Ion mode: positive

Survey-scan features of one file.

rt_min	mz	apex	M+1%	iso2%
17.27	554.446	1.1e1	-	-
17.28	102.128	4.2e1	-	-
17.28	656.609	3.2e1	-	-
17.28	698.668	2.6e1	-	-
17.28	627.562	2.4e1	-	-
17.28	697.649	1.7e1	-	-
17.28	553.544	4.6e1	-	-
17.28	560.520	3.4e1	-	-
17.28	226.957	2.4e1	-	-
17.28	217.109	2.2e1	-	-
17.28	740.668	1.7e1	-	-
17.28	421.346	1.6e1	-	-
17.29	643.598	3.2e1	-	-
17.29	545.478	2.8e1	-	-
17.29	558.504	2.4e1	-	-
17.29	136.027	1.9e1	-	-
17.29	173.080	9.1e0	-	-
17.29	105.960	8.1e0	-	-
17.30	546.502	4.6e1	-	-
17.30	565.555	4.5e1	-	-
17.30	635.629	3.8e1	-	-
17.30	413.278	2.9e1	-	-
17.30	703.651	2.9e1	-	-
17.30	712.674	2.7e1	-	-
17.30	528.547	2.0e1	-	-
17.30	713.718	1.6e1	-	-
17.31	607.601	4.7e1	-	-
17.31	663.677	3.4e1	-	-
17.31	512.519	3.2e1	-	-
17.31	654.615	3.1e1	-	-
17.31	597.615	2.5e1	-	-
17.31	468.463	1.5e1	-	-
17.31	105.954	1.2e1	-	-
17.32	603.556	4.5e1	-	-
17.32	553.553	4.1e1	-	-
17.32	496.480	3.7e1	-	-
17.32	599.527	3.6e1	-	-
17.32	556.572	2.6e1	-	-
17.32	406.339	2.4e1	-	-
17.32	505.452	2.3e1	-	-
17.32	391.296	2.3e1	-	-
17.32	503.435	2.0e1	-	-
17.33	661.643	4.8e1	-	-
17.33	567.570	4.3e1	-	-
17.33	508.483	2.5e1	-	-
17.33	597.500	2.4e1	-	-
17.33	215.127	2.0e1	-	-
17.33	626.676	2.0e1	-	-
17.33	583.484	2.0e1	-	-
17.33	735.725	1.3e1	-	-
17.33	171.148	1.2e1	-	-
17.33	170.104	1.2e1	-	-
17.34	586.519	2.9e1	-	-
17.34	691.687	2.7e1	-	-
17.34	511.512	1.9e1	-	-
17.34	355.288	1.6e1	-	-
17.34	514.532	1.4e1	-	-
17.34	616.572	4.6e1	-	-
17.34	524.519	4.5e1	-	-
17.34	535.494	3.2e1	-	-
17.34	506.463	3.1e1	-	-
17.34	653.692	2.5e1	-	-
17.34	129.992	2.2e1	-	-
17.34	541.563	1.9e1	-	-
17.34	683.648	1.8e1	-	-
17.34	480.448	1.6e1	-	-
17.35	526.547	3.8e1	-	-
17.35	600.540	3.4e1	-	-
17.35	729.717	1.8e1	-	-
17.35	493.451	1.7e1	-	-
17.35	756.722	1.7e1	-	-
17.35	124.089	1.6e1	-	-
17.35	741.710	1.5e1	-	-
17.36	558.504	2.4e1	-	-
17.36	215.135	2.1e1	-	-
17.36	504.448	1.9e1	-	-
17.36	506.477	1.8e1	-	-
17.37	146.985	4.4e1	-	-
17.37	642.601	3.5e1	-	-
17.37	226.956	3.5e1	-	-
17.37	708.690	3.3e1	-	-
17.37	537.525	3.1e1	-	-
17.37	654.610	2.9e1	-	-
17.38	627.551	2.8e1	-	-
17.38	399.319	2.1e1	-	-
17.39	273.178	3.8e1	-	-
17.39	522.513	3.3e1	-	-
17.39	519.473	2.8e1	-	-
17.39	217.107	2.2e1	-	-
17.39	517.459	2.2e1	-	-
17.39	492.457	1.7e1	-	-
17.39	107.968	7.1e0	-	-
17.39	631.578	4.4e1	-	-
17.39	465.420	1.0e1	-	-
17.40	589.545	4.9e1	-	-
17.40	688.668	4.7e1	52	-
17.40	581.578	4.4e1	-	-
17.40	726.675	2.0e1	-	-
17.40	542.470	1.5e1	-	-
17.41	526.534	4.7e1	-	-
17.41	627.563	3.2e1	-	-
17.41	703.691	3.0e1	-	-
17.41	475.394	1.9e1	-	-
17.41	477.421	1.7e1	-	-
17.42	633.609	3.8e1	-	-
17.42	523.496	3.4e1	-	-
17.42	614.582	3.2e1	-	-
17.42	273.172	2.8e1	-	-
17.42	463.400	1.6e1	-	-
17.42	502.418	9.1e0	-	-
17.43	686.668	4.0e1	-	-
17.43	629.586	3.5e1	-	-
17.43	677.676	3.1e1	-	-
17.43	521.481	2.9e1	-	-
17.43	215.130	2.3e1	-	-
17.43	489.417	1.7e1	-	-
17.43	683.633	1.6e1	-	-
17.43	451.397	1.4e1	-	-
17.44	587.536	4.1e1	-	-
17.44	673.619	2.9e1	-	-
17.44	511.500	2.8e1	-	-
17.44	611.652	2.7e1	-	-
17.44	136.027	2.0e1	-	-
17.44	758.753	1.7e1	-	-
17.44	470.475	1.5e1	-	-
17.44	611.514	1.5e1	-	-
17.45	603.557	4.7e1	-	-
17.45	589.540	4.2e1	-	-
17.45	588.539	4.0e1	-	-
17.45	182.192	3.5e1	-	-
17.45	571.500	3.5e1	-	-
17.45	510.505	3.2e1	-	-
17.45	728.702	2.7e1	-	-
17.45	714.679	2.5e1	-	-
17.45	339.354	2.3e1	-	-
17.45	326.886	1.3e1	-	-
17.45	534.492	3.7e1	-	-
17.45	146.982	3.6e1	-	-
17.45	584.602	3.0e1	-	-
17.45	736.778	1.2e1	-	-
17.45	488.427	1.1e1	-	-
17.46	671.610	2.8e1	-	-
17.46	748.757	2.0e1	-	-
17.46	475.408	1.1e1	-	-
17.46	543.582	9.1e0	-	-
17.47	524.522	4.7e1	-	-
17.47	536.524	4.6e1	-	-
17.47	600.547	3.5e1	-	-
17.47	599.535	2.8e1	-	-
17.47	525.535	2.1e1	-	-
17.47	528.541	2.0e1	-	-
17.47	479.433	1.6e1	-	-
17.48	619.602	4.8e1	-	-
17.48	572.514	3.4e1	-	-
17.48	656.612	3.2e1	-	-
17.48	687.658	2.3e1	-	-
17.48	250.180	1.4e1	-	-
17.49	602.551	4.8e1	-	-
17.49	540.555	4.8e1	-	-
17.49	588.547	4.2e1	-	-
17.49	617.585	3.8e1	-	-
17.49	585.517	3.0e1	-	-
17.49	517.442	2.5e1	-	-
17.49	495.476	2.1e1	-	-
17.49	173.083	1.0e1	-	-
17.50	615.554	3.7e1	-	-
17.50	496.486	3.0e1	-	-
17.50	558.511	2.8e1	-	-
17.50	393.292	1.1e1	-	-
17.50	107.968	1.0e1	-	-
17.50	563.519	5.0e1	-	-
17.50	633.607	4.8e1	-	-
17.50	551.532	4.3e1	-	-
17.50	532.493	3.0e1	-	-
17.50	520.480	2.8e1	-	-
17.50	493.449	1.9e1	-	-
17.50	490.437	1.0e1	-	-
17.51	567.565	4.7e1	-	-
17.51	136.023	2.0e1	-	-
17.51	467.430	1.2e1	-	-
17.52	586.535	3.1e1	-	-
17.52	671.621	2.0e1	-	-
17.52	762.774	1.6e1	-	-
17.52	571.601	1.1e1	-	-
17.52	259.163	1.1e1	-	-
17.52	157.087	1.0e1	-	-
17.53	628.575	4.8e1	-	-
17.53	102.131	4.4e1	-	-
17.53	659.629	3.3e1	-	-
17.53	684.639	3.2e1	-	-
17.53	710.684	3.0e1	-	-
17.53	720.719	3.0e1	-	-
17.53	523.504	2.9e1	-	-
17.53	689.696	2.0e1	-	-
17.53	465.413	1.8e1	-	-
17.53	772.761	1.7e1	-	-
17.54	674.655	5.0e1	-	-
17.54	631.594	4.6e1	-	-
17.54	652.682	4.2e1	-	-
17.54	522.506	3.4e1	-	-
